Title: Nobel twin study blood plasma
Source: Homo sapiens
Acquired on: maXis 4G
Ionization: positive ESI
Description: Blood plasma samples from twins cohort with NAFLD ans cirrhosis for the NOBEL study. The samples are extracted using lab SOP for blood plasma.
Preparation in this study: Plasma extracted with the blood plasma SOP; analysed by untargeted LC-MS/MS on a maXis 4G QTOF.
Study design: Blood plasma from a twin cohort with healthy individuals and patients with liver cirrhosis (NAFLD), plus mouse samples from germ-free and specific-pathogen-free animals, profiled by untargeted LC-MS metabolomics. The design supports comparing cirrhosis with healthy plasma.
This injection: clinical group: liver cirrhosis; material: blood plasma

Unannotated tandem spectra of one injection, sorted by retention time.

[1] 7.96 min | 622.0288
622.0286 100
619.4067 24
283.0204 17
539.9997 15
341.3060 9
620.4064 6
184.0742 6
393.9673 6
269.9377 5
265.9538 5
289.9387 5
279.1109 5
274.9364 5
285.9588 4
300.1393 4
352.9345 4
245.9431 4
186.9633 4

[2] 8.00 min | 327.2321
327.2331 100
175.1487 19
117.0686 17
183.1123 14
77.0048 13
248.1704 12
155.0842 12
265.1960 12
309.2177 12
129.0713 11
143.0857 11
121.1032 10
105.0360 9
291.2047 9
134.1004 9
205.1259 9
268.9839 9
147.1173 9

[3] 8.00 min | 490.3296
490.3319 100
184.0712 56
104.1053 38
240.0981 33
487.3242 31
471.3479 24
117.0663 21
354.7354 19
403.3080 17
327.2208 16
422.2835 16
487.3565 16
325.0765 15
84.0812 14
86.0991 14
151.0120 14
209.1287 14
121.0962 13

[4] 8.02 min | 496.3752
494.3613 100
184.0738 70
496.3720 63
104.1064 46
125.0003 13
86.0943 7
98.9835 5
493.3142 5
185.0725 4

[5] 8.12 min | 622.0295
622.0263 100
184.0743 20
461.2659 16
341.3034 12
269.9374 11
283.0177 11
540.0046 10
443.2463 9
247.9289 8
357.0595 7
475.9935 7
620.3907 7
167.9384 6
125.9894 6
203.0514 6
342.3058 5
331.9488 5
515.1405 5

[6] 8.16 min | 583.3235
341.3047 100
155.0106 77
184.0732 39
421.2692 19
109.1020 18
123.1155 16
565.3063 16
156.0135 14
267.2659 13
581.3355 12
391.0306 12
98.9844 12
249.2565 11
104.1083 10
109.0267 10
85.1025 10
317.0621 9
342.3202 9

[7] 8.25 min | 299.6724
291.1671 100
277.1505 51
210.9645 38
257.1477 34
240.1135 33
223.2468 33
173.1342 32
263.2375 30
246.1628 29
267.0837 29
96.0493 28
104.1051 28
124.9870 28
287.2454 27
245.2121 26
273.0017 26
149.0329 25
126.9406 24

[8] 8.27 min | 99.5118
97.0094 100
88.0039 46
83.9936 17
78.9983 14
88.9396 8

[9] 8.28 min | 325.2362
325.2330 100
293.2044 24
294.2178 24
300.1763 18
291.1728 17
299.6739 15
133.0692 11
77.0077 11
267.1652 10
284.1056 10
292.1596 10
293.1805 10
169.1195 10
250.1566 10
167.0497 10
286.7379 10
81.0675 9
278.1632 9

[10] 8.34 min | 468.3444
466.3306 100
294.3155 62
468.3438 25
295.3196 24
425.3049 16
312.3293 14
313.3259 9
449.3221 8
155.0079 7
426.3047 7
142.0290 7
184.8870 5
75.0492 5
423.2822 5
412.3286 5
466.2558 5
198.0530 4

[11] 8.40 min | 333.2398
333.2405 100
331.2111 13
163.1483 10
83.0499 9
192.1786 9
264.9476 8
131.0824 8
295.2833 8
83.0842 7
229.9798 7
295.1978 7
81.0683 7
181.1221 7
227.0678 7
215.1804 6
241.0016 6
151.1466 6
225.1066 6

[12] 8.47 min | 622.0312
622.0298 100
619.4065 25
540.0071 17
125.9924 8
562.4011 7
620.4064 7
477.9741 7
245.9409 6
201.0158 6
413.9745 6
558.0306 6
619.3524 5
311.9564 4
228.9073 4
329.0283 4
329.9533 4
393.9667 4
184.0781 4

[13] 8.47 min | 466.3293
466.3337 100
294.3134 97
312.3280 54
333.2396 37
259.2445 36
448.3155 29
447.3470 26
427.3250 22
161.1357 22
463.3462 22
409.3013 21
451.3304 21
451.3642 21
325.2474 20
223.1478 20
173.0937 19
401.3378 19
265.2535 18

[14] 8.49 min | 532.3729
530.3571 100
532.3759 73
529.3492 66
473.3015 55
471.2878 53
104.1057 47
307.1889 40
86.0965 30
289.1776 24
472.3006 21
474.3034 20
308.1837 11
321.0943 11
325.0672 10
417.3735 10
423.7457 10
210.1133 9
428.9312 9

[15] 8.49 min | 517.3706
517.3728 100
514.3682 27
515.3722 10
508.3770 8
483.3070 8
184.0716 7
475.7751 7
203.1750 7
325.1848 7
299.1886 6
474.3745 5
317.1569 5
240.8992 5
376.7020 5
123.1150 5
315.2198 5
245.2343 5
293.1371 5

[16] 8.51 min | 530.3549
307.1878 100
530.3560 73
104.1047 29
289.1759 28
471.2863 27
308.1950 22
527.3310 21
290.1796 12
473.3170 12
309.1953 10
323.1429 10
473.3458 10
464.7988 9
472.2974 9
125.0039 9
391.7718 8
184.0723 8
140.0620 8

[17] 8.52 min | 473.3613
473.3569 100
437.3411 18
455.3492 13
83.0847 13
343.2555 9
147.0804 8
396.7832 8
119.0867 8
327.2281 7
159.0783 7
232.2129 7
438.3394 7
232.1810 6
345.2892 6
385.6870 6
147.1211 6
392.2624 6
377.2385 6

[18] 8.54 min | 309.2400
309.2363 100
99.1085 11
161.1288 11
277.2280 10
275.1642 10
179.1076 10
267.1960 9
220.9067 9
125.1330 8
107.0854 8
220.0159 7
80.0472 6
144.9208 6
231.0893 6
147.0813 6
302.9267 6
272.2326 6
266.2176 5

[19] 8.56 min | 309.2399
309.2377 100
111.1152 5
248.1647 4
268.2000 4
91.0545 4
274.0902 4
179.1005 4
125.0926 4
171.0110 3
307.2069 3
85.1001 3
113.0592 3
200.0211 3
83.0188 3
156.9925 3
196.0043 3
291.1533 3
170.0711 3

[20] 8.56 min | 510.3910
508.3769 100
510.3955 64
184.0736 54
104.1076 53
507.3778 16
86.0950 14
319.2160 12
124.9985 11
267.1915 11
491.3678 10
471.3503 9
321.2857 8
225.8825 7
425.3499 7
177.1722 7
367.2973 6
189.1638 6
489.3099 6

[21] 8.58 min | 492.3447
492.3479 100
489.3523 52
490.3630 23
473.3578 21
338.3437 20
95.0879 16
184.0768 13
320.3264 12
341.2412 11
124.9996 11
132.0888 10
331.2668 10
303.3065 10
339.3476 10
147.1189 10
299.2020 10
478.3210 10
159.0839 9

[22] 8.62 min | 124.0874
124.0867 100
115.9616 5

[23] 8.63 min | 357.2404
357.2413 100
355.2907 10
355.3246 8
161.0952 8
339.9243 7
133.1023 7
121.1008 7
153.0566 7
291.0192 6
151.0081 6
167.1017 6
131.9958 5
179.1698 5
237.1756 5
252.8759 5
337.2642 5
255.0821 5
309.8388 5

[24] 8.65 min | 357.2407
357.2408 100
355.2813 21
274.0779 11
328.2168 10
121.0291 8
247.7924 7
281.1473 7
169.1460 6
247.2450 6
235.0847 6
320.2786 6
197.1907 6
265.2521 6
299.2606 6
332.3064 5
336.1314 5
339.2606 5
200.0024 5

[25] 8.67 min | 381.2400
381.2419 100
363.3139 8
109.1008 7
184.0708 7
337.1678 6
221.1298 6
143.0859 6
137.0562 5
178.0745 5
343.1736 5
337.8237 5
130.9974 5
139.0497 5
334.1765 5
118.9435 5
177.1664 5
280.1515 5
285.1726 5

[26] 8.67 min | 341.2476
341.2507 100
119.0824 28
267.2112 26
159.1185 26
175.1491 24
171.1171 23
184.0741 23
101.0588 22
297.6827 21
145.0132 21
81.0708 20
129.0692 20
115.0507 19
144.0910 18
199.1380 18
239.1404 18
299.1870 18
117.0660 18

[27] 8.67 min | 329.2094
329.2113 100
197.0442 10
231.1782 10
113.0787 9
132.9887 8
207.1256 8
194.0889 7
240.0934 7
174.9019 7
142.9852 6
217.0087 6
327.2498 6
306.6843 6
285.1180 6
304.8577 6
271.7991 5
203.1405 5
247.1423 5

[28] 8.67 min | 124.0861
124.0856 100
84.9543 5

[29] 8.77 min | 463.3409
445.3341 100
427.3217 84
123.0814 70
429.3292 68
461.3251 52
447.3442 51
187.1492 40
449.3618 40
83.0871 32
409.3102 32
161.1349 31
163.1454 31
239.1650 31
446.3341 30
185.1303 28
331.2253 27
119.0872 27
233.1592 26

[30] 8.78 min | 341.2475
341.2480 100
189.1226 15
309.2238 15
141.0703 14
133.0645 14
95.0851 13
207.1154 13
185.1311 12
93.0694 11
181.0981 11
177.0651 11
171.1168 11
211.1073 11
135.1164 10
173.1346 10
245.1579 10
184.0704 10
117.0727 9

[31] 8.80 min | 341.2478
341.2499 100
189.1274 26
159.1158 24
185.1311 22
247.0869 21
271.1688 16
227.1455 15
145.1038 15
339.3452 14
291.2177 13
199.1447 13
133.0997 12
261.1938 12
157.1014 11
115.0573 11
225.1697 11
243.1835 11
133.0667 10

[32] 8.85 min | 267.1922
267.1951 100
83.0837 13
194.1337 11
220.9100 9
209.0788 8
160.0577 7
134.9784 7
79.0464 7
221.0449 7
245.0839 6
160.9459 6
226.9759 5
193.1267 5
229.0576 5
249.1870 5
249.2522 5
126.1322 4
230.1904 4

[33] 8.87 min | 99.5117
97.0088 100
99.5122 64
98.0110 18
88.0036 13
90.5058 5

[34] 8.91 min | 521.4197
184.0727 100
521.4214 60
104.1055 31
519.3689 25
519.4033 24
475.3804 18
381.2422 17
506.3569 17
120.0874 16
230.1248 16
503.4219 16
139.0367 15
398.2412 14
467.3500 14
460.4185 14
199.0621 14
508.4854 14
263.1601 13

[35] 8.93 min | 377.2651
377.2671 100
129.0688 8
121.1005 8
171.1171 8
317.2482 6
159.1173 6
358.2795 6
157.1023 5
329.2824 5
207.1312 5
368.3538 5
144.0903 5
249.1938 5
205.0865 5
168.8687 4
315.1861 4
173.1339 4
175.1419 4

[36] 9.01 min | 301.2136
301.2107 100
133.1007 11
283.2603 9
271.1752 8
111.1185 8
265.2511 7
144.0408 6
243.1470 6
257.2220 6
283.2942 5
285.1659 5
83.0844 5
243.1199 5
135.1188 4
256.1899 4
95.0822 4
298.1912 4
178.9747 4

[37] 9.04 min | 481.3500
481.3520 100
339.2531 13
340.2574 8
479.3611 8
423.3446 7
307.2619 5
401.3467 3
465.3612 3
405.3413 3
277.2337 3
299.0749 3
154.0940 3
479.2777 3
114.0928 2
429.3408 2
466.3672 2
161.1374 2
447.3331 2

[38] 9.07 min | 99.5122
97.0081 100
88.0030 26
79.0002 17
86.1080 6

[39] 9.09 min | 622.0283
622.0295 100
184.0726 41
619.4733 9
540.0029 8
558.0113 5
185.0763 5
247.9298 5
289.9472 4
475.9868 4
466.3716 4
353.9481 4
101.0726 4
104.1051 4
349.9522 4
457.9842 4
310.1758 3
210.9259 3
314.9482 3

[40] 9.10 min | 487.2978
431.2357 100
375.1708 88
487.3007 79
263.0466 53
319.1097 50
432.2367 42
376.1742 22
485.3204 17
299.2567 11
281.2462 11
320.1160 7
264.0515 6
165.0715 6
377.1871 6
263.2359 6
467.3765 5
449.3626 5
449.2471 4

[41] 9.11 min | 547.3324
487.2965 100
375.1715 91
263.0453 53
319.1083 35
431.2349 28
488.3004 28
376.1770 19
509.2786 17
184.0779 11
489.3009 9
432.2380 9
264.0511 7
320.1098 6
510.2863 5

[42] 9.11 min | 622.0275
622.0302 100
184.0722 84
185.0797 13
619.4810 12
540.0001 11
212.9097 10
229.9208 9
311.9490 8
413.9842 8
225.9247 8
509.2779 8
351.9576 7
133.1023 7
393.9677 6
299.2555 6
140.0670 5
450.3438 5
97.0602 5

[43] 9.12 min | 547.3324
375.1722 100
487.2951 96
263.0461 72
488.3024 44
319.1106 44
431.2350 42
184.0719 34
376.1744 22
509.2796 22
432.2398 11
489.3074 7
377.1797 7
104.1058 7
320.1131 5
545.3577 5
183.0771 5
264.0491 5
393.1874 5

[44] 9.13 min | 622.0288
622.0291 100
184.0740 63
619.4803 14
331.9580 12
620.4945 10
274.9296 9
287.9480 9
124.9947 8
620.4648 8
161.9417 7
289.9435 7
492.2161 7
210.9192 6
540.0152 6
311.9497 6
259.1925 6
126.0015 5
254.1176 5

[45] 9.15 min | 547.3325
375.1723 100
487.2985 99
263.0476 48
319.1107 48
184.0723 40
431.2367 33
488.3061 31
264.0480 17
509.2795 17
376.1747 16
320.1122 13
104.1067 11
124.9992 8
545.3804 7
432.2360 7
369.3264 5
265.0494 5
489.3065 4

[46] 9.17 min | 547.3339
375.1734 100
487.2975 92
263.0473 66
319.1084 43
431.2355 39
184.0739 38
488.2993 28
509.2760 26
376.1694 16
104.1067 15
264.0489 9
545.3847 8
489.3038 7
86.0946 7
377.1784 7
509.3227 6
320.1203 6
432.2419 5

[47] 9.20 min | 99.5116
97.0088 100
88.0026 32
89.9501 32
78.9938 27

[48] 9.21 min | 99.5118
88.0031 100
97.0087 96
78.9994 25
96.9910 20

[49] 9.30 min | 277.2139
277.2103 100
121.0987 11
79.0529 11
223.1501 10
80.9398 9
245.0647 9
96.0876 9
213.0415 9
149.0928 8
81.0695 7
179.1028 4

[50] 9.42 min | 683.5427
353.2677 100
184.0754 30
354.2687 17
185.0794 14
351.2299 12
644.5029 12
136.0593 11
681.0153 11
370.9908 11
635.3929 11
333.2007 10
184.0407 10
550.3156 10
522.2549 10
298.1538 9
426.2270 9
387.0935 9
439.2516 9

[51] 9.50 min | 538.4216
538.4262 100
104.1062 72
184.0717 39
279.2300 25
519.4004 24
536.4032 22
535.3932 17
391.3629 15
499.3828 14
501.4000 13
481.3649 11
507.5067 10
124.9960 10
373.2771 9
149.1292 9
403.3515 8
185.0754 8
277.2130 8

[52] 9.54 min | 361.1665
361.1700 100
211.0298 68
263.0559 65
174.9889 63
229.0362 53
167.0088 49
140.9879 47
235.0268 46
155.0000 36
189.0055 35
223.0276 35
359.3422 33
190.9932 30
157.0172 29
180.0217 29
261.0488 29
153.0178 28
265.0783 27

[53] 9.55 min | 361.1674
361.1670 100
130.9996 35
203.0209 29
229.0395 28
225.0228 28
182.9940 26
185.0102 25
169.0165 24
197.0471 22
253.0718 21
264.0666 21
213.0206 19
231.0356 18
297.0572 18
213.0380 18
167.0069 17
155.9749 17
176.9981 17

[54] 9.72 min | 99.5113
78.9977 100
88.0033 54
97.0078 32

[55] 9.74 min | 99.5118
88.0036 100
97.0082 49
78.9988 31
94.0007 13
97.9674 13
97.9513 13
79.9974 12
88.9139 8
89.0022 7

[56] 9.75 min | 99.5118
97.0087 100
88.0037 55
98.0062 12
88.9944 10
78.9973 9
90.9745 5

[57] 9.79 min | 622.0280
622.0250 100
540.0110 12
246.9196 11
373.9644 9
270.9299 8
475.9980 8
199.0005 7
619.4826 7
349.9600 7
239.9945 7
577.3314 7
179.0620 6
249.0965 6
198.0126 6
393.9763 6
137.0948 6
312.9880 6
619.4095 6

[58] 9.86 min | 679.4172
679.4188 100
677.3996 7
184.0721 3
676.3854 2
676.5460 2
219.1723 1
401.2257 1
329.0904 1
269.1318 1
324.1856 1
528.3035 1
115.0546 1
185.0834 1
425.8008 1
614.4407 1
378.2361 1
459.2655 1
220.1204 1

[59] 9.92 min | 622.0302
622.0272 100
540.0090 16
227.9316 9
248.9871 9
603.4667 9
267.9369 8
292.9207 8
245.9360 8
311.9478 8
331.9503 8
291.1554 8
558.0150 7
229.0818 7
583.3785 7
481.2538 7
329.9563 7
238.9317 6
269.9310 6

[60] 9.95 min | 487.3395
321.2401 100
485.3589 69
487.3402 69
485.3234 33
263.1641 29
322.2427 29
473.3598 18
455.3451 14
264.1627 13
189.0870 12
471.3470 11
454.2673 9
281.2484 8
301.2247 8
214.1755 8
184.0681 8
452.3868 8
445.1402 7

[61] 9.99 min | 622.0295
622.0302 100
540.0033 15
619.5105 12
619.4252 12
267.9408 9
415.9735 8
289.9383 8
229.9235 8
245.9398 8
620.4596 7
179.0703 7
583.3925 7
184.0732 6
620.5089 6
569.4171 6
454.7511 6
618.4710 6
178.1169 6

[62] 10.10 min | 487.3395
487.3395 100
245.1509 43
263.1629 33
265.1758 31
239.1630 24
485.3624 22
273.1852 15
246.1546 15
237.1449 14
205.0847 10
247.1662 9
301.2119 8
321.2416 8
264.1652 8
268.1369 7
261.1453 5
209.1216 5
219.1360 4

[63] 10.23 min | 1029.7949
561.4121 100
562.4173 34
491.3724 13
563.4163 9

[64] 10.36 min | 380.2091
357.1930 100
339.1834 73
359.1922 66
185.0110 49
195.0693 42
340.1879 40
153.0201 33
358.1888 29
184.9898 24
337.1737 23
199.0252 23
170.9916 22
189.0071 18
255.0908 18
190.0151 16
181.0528 14
186.0407 14
187.0045 14

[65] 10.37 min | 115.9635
115.9630 100
92.9529 6
86.9422 6
97.0673 6
95.0237 5

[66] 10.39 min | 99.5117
88.0031 100
97.0081 95
78.9975 23
93.0005 14
98.0006 11
92.9475 8
84.9432 5

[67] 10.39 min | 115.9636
115.9639 100
113.5113 7
93.5120 7
98.9640 5

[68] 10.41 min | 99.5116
97.0078 100
88.0048 52
98.0064 35
89.0022 24
78.9980 11
96.9817 10

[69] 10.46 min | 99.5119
97.0088 100
88.0036 43
98.0063 18
83.9964 14
93.0039 8
91.0071 7
84.9418 5

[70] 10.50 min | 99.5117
88.0042 100
98.0078 83
79.0002 39
97.0073 35
79.9949 20
93.0001 18
93.9948 7

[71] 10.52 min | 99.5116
97.0102 100
98.0047 23
88.0090 18
79.9978 13
90.0008 11

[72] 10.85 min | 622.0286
622.0295 100
619.4918 25
579.3416 11
618.4757 10
267.9406 10
540.0089 8
206.9744 7
413.9826 6
212.9191 6
184.0702 5
580.3575 4
269.9393 4
487.2499 4
227.9316 4
229.9197 4
232.9181 4
209.9461 4
287.9454 4

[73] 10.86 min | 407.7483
337.1676 100
184.0718 56
334.1714 38
86.0981 38
339.1656 34
124.9987 28
174.9891 26
163.0146 24
338.1671 23
199.0229 21
166.0617 19
203.0164 18
185.0141 18
102.0901 16
167.0056 15
167.0391 15
181.0220 15
164.0233 15

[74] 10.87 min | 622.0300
622.0256 100
619.4795 37
540.0063 16
184.0753 12
618.4703 12
620.4650 10
331.9491 10
125.0006 8
349.9632 7
351.9661 7
227.9229 6
210.0074 6
226.9751 6
393.9724 6
335.2617 6
413.9752 6
170.9949 6
620.5060 5
